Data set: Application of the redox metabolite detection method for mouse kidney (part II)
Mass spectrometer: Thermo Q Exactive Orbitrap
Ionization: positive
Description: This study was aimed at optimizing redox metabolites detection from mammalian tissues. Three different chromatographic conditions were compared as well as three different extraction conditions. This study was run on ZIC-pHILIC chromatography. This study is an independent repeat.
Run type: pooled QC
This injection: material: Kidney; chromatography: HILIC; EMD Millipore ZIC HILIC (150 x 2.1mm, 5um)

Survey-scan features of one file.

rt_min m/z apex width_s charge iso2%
2.81 295.169 1.9e5 19 - -
2.81 177.149 8.7e4 195 - -
2.81 836.770 8.0e4 139 - -
2.81 388.394 6.9e4 15 - -
2.81 203.184 6.8e4 6 - -
2.84 256.073 2.5e5 27 - -
2.84 269.095 2.4e5 21 - -
2.84 878.815 1.8e5 83 - -
2.84 127.050 1.3e5 12 - -
2.84 846.754 6.9e4 19 - -
2.84 224.186 6.5e4 28 - -
2.84 138.091 6.2e4 9 - -
2.84 177.091 5.2e4 10 - -
2.86 133.086 1.1e5 18 - -
2.86 225.196 6.0e4 12 - -
2.89 196.154 2.3e5 12 - -
2.89 257.077 1.6e5 18 - -
2.89 931.852 1.3e5 74 - -
2.89 110.024 9.8e4 15 - -
2.89 376.060 9.0e4 25 - -
2.89 164.038 8.7e4 13 - -
2.89 402.113 7.1e4 18 - -
2.89 217.155 6.7e4 21 - -
2.91 125.071 2.5e5 78 - -
2.91 223.092 1.1e5 15 - -
2.91 117.102 9.4e4 66 - -
2.91 258.070 9.3e4 31 - -
2.91 158.081 9.2e4 22 - -
2.91 204.069 8.8e4 22 - -
2.91 244.022 8.3e4 9 - -
2.91 198.113 7.9e4 27 - -
2.91 185.117 6.9e4 37 - -
2.91 332.280 6.0e4 13 - -
2.91 370.432 5.8e4 9 - -
2.94 228.048 1.4e5 18 - -
2.94 879.820 1.2e5 77 - -
2.94 928.832 1.1e5 64 - -
2.94 270.315 1.0e5 36 - -
2.94 268.175 6.4e4 15 - -
2.94 75.094 5.9e4 36 - -
2.94 129.091 5.3e4 24 - -
2.96 400.116 2.6e5 24 - -
2.96 930.849 1.9e5 65 - -
2.96 298.097 1.7e5 13 - -
2.96 906.845 1.1e5 30 - -
2.96 436.161 7.9e4 16 - -
2.96 394.353 6.5e4 12 - -
2.96 898.785 6.3e4 15 - -
2.96 518.433 5.4e4 24 - -
2.99 180.066 3.8e5 16 - -
2.99 366.212 2.1e5 22 - -
2.99 433.127 7.2e4 24 - -
2.99 105.034 6.7e4 12 - -
3.01 144.102 8.1e4 31 - -
3.01 253.180 6.0e4 21 - -
3.03 103.956 1.8e5 61 - -
3.03 905.836 1.6e5 77 - -
3.03 130.967 6.8e4 44 - -
3.03 169.097 6.3e4 12 - -
3.06 415.043 1.4e5 62 - -
3.06 312.362 6.9e4 170 - -
3.08 235.913 3.4e5 28 - -
3.08 167.107 1.1e5 30 - -
3.08 435.301 7.6e4 46 - -
3.08 208.154 6.6e4 10 - -
3.08 190.050 6.4e4 10 - -
3.08 342.170 6.0e4 18 - -
3.11 233.915 3.8e5 39 - -
3.11 123.050 3.1e5 9 - -
3.11 149.013 2.5e5 59 - -
3.11 253.191 1.5e5 21 - -
3.11 121.966 1.3e5 68 - -
3.11 237.911 8.7e4 24 - -
3.11 248.186 6.5e4 21 - -
3.11 72.081 6.3e4 39 - -
3.11 471.106 6.0e4 21 - -
3.11 197.154 5.4e4 9 - -
3.11 482.406 4.9e4 18 - -
3.13 127.112 2.0e5 30 - -
3.13 151.012 1.1e5 55 - -
3.13 105.954 1.1e5 50 - -
3.13 123.045 7.5e4 9 - -
3.13 338.181 7.1e4 18 - -
3.13 118.086 7.1e4 25 - -
3.13 185.154 6.6e4 49 - -
3.13 135.080 6.4e4 31 - -
3.13 250.188 6.3e4 12 - -
3.13 176.055 6.2e4 12 - -
3.13 444.332 5.2e4 10 - -
3.16 155.082 3.7e5 16 - -
3.16 477.951 2.6e5 22 - -
3.16 123.091 1.9e5 15 - -
3.16 284.934 1.1e5 28 - -
3.16 238.020 9.6e4 15 - -
3.16 245.149 9.1e4 24 - -
3.16 308.953 8.4e4 25 - -
3.16 304.212 8.1e4 19 - -
3.16 90.055 8.0e4 10 - -
3.16 305.303 7.1e4 15 - -
3.16 336.311 6.2e4 7 - -
3.18 268.960 2.4e5 42 - -
3.18 285.200 1.0e5 55 - -
3.18 170.118 7.5e4 24 - -
3.18 139.075 5.9e4 19 - -
3.18 159.157 5.2e4 22 - -
3.18 324.217 4.7e4 18 - -
3.21 128.953 2.0e5 55 - -
3.21 79.042 1.3e5 15 - -
3.21 417.040 1.1e5 43 - -
3.21 80.049 8.9e4 12 - -
3.21 166.098 8.4e4 69 - -
3.21 142.123 7.5e4 66 - -
3.21 376.060 7.2e4 22 - -
3.21 181.122 5.8e4 12 - -
3.21 264.253 5.5e4 25 - -
3.23 136.039 1.0e5 15 - -
3.23 357.283 8.8e4 55 - -
3.23 852.798 7.9e4 62 - -
3.23 98.984 7.7e4 74 - -
3.23 156.138 7.1e4 71 - -
3.23 101.060 6.7e4 16 - -
3.23 759.223 6.4e4 9 - -
3.23 155.118 6.2e4 36 - -
3.26 304.300 2.4e5 58 - -
3.26 123.063 2.0e5 13 - -
3.26 932.861 9.1e4 67 - -
3.26 225.196 7.0e4 19 - -
3.26 268.191 6.1e4 24 - -
3.26 370.432 5.4e4 10 - -
3.28 130.086 3.0e5 18 - -
3.28 302.196 1.9e5 16 - -
3.28 176.038 1.7e5 16 - -
3.28 262.165 1.5e5 27 - -
3.28 120.066 1.4e5 13 - -
3.28 244.154 1.4e5 34 - -
3.28 154.050 1.3e5 15 - -
3.28 203.139 1.1e5 27 - -
3.28 178.053 9.5e4 13 - -
3.28 131.016 9.3e4 13 - -
3.28 150.058 8.9e4 25 - -
3.28 124.097 8.6e4 10 - -
3.28 128.071 8.5e4 16 - -
3.28 280.105 8.0e4 56 - -
3.28 492.454 6.9e4 9 - -
3.28 90.091 6.2e4 57 - -
3.28 327.078 6.0e4 34 - -
3.28 115.964 5.9e4 15 - -
3.28 229.216 5.0e4 19 - -
3.31 904.832 2.6e5 78 - -
3.31 170.093 2.2e5 15 - -
3.31 488.890 1.2e5 12 - -
3.31 107.070 6.6e4 22 - -
3.31 307.223 5.8e4 12 - -
3.33 146.081 2.4e5 16 - -
3.33 268.175 1.1e5 13 - -
3.33 118.086 6.1e4 7 - -
3.33 173.165 5.9e4 22 - -
3.33 118.068 5.5e4 15 - -
3.33 550.218 4.7e4 19 - -
3.36 188.092 2.0e5 21 - -
3.36 161.092 1.8e5 16 - -
3.36 192.087 1.3e5 13 - -
3.36 144.066 1.3e5 27 - -
3.36 251.090 9.8e4 15 - -
3.36 141.066 9.0e4 15 - -
3.36 502.041 6.3e4 15 - -
3.36 864.800 5.6e4 19 - -
3.36 154.086 5.5e4 15 - -
3.38 278.150 3.1e5 16 - -
3.38 136.062 1.8e5 21 - -
3.38 428.121 1.4e5 18 - -
3.38 494.898 7.5e4 10 - -
3.41 178.123 2.1e5 80 - -
3.41 130.065 6.8e4 10 - -
3.41 281.149 4.9e4 18 - -
3.43 472.176 5.4e4 10 - -
3.45 451.265 3.0e5 12 1 -
3.45 428.189 1.6e5 16 - -
3.45 269.095 1.4e5 19 - -
3.45 263.102 8.7e4 18 - -
3.45 232.169 7.6e4 66 - -
3.45 744.590 7.0e4 31 - -
3.45 308.160 5.6e4 7 - -
3.45 123.964 5.6e4 37 - -
3.45 834.754 4.8e4 10 - -
3.48 878.877 1.5e5 10 1 -
3.48 868.890 1.3e5 9 - -
3.48 116.071 1.2e5 15 - -
3.48 456.918 8.9e4 16 - -
3.48 195.076 6.5e4 13 - -
3.48 173.154 5.7e4 13 - -
3.48 252.123 5.3e4 16 - -
3.48 147.076 5.2e4 10 - -
3.50 440.943 3.4e5 15 1 -
3.50 139.050 3.2e5 18 - -
3.50 121.040 1.6e5 19 - -
3.50 171.186 1.2e5 40 - -
3.50 271.074 6.4e4 7 - -
3.50 476.395 6.4e4 67 - -
3.50 263.069 6.3e4 9 - -
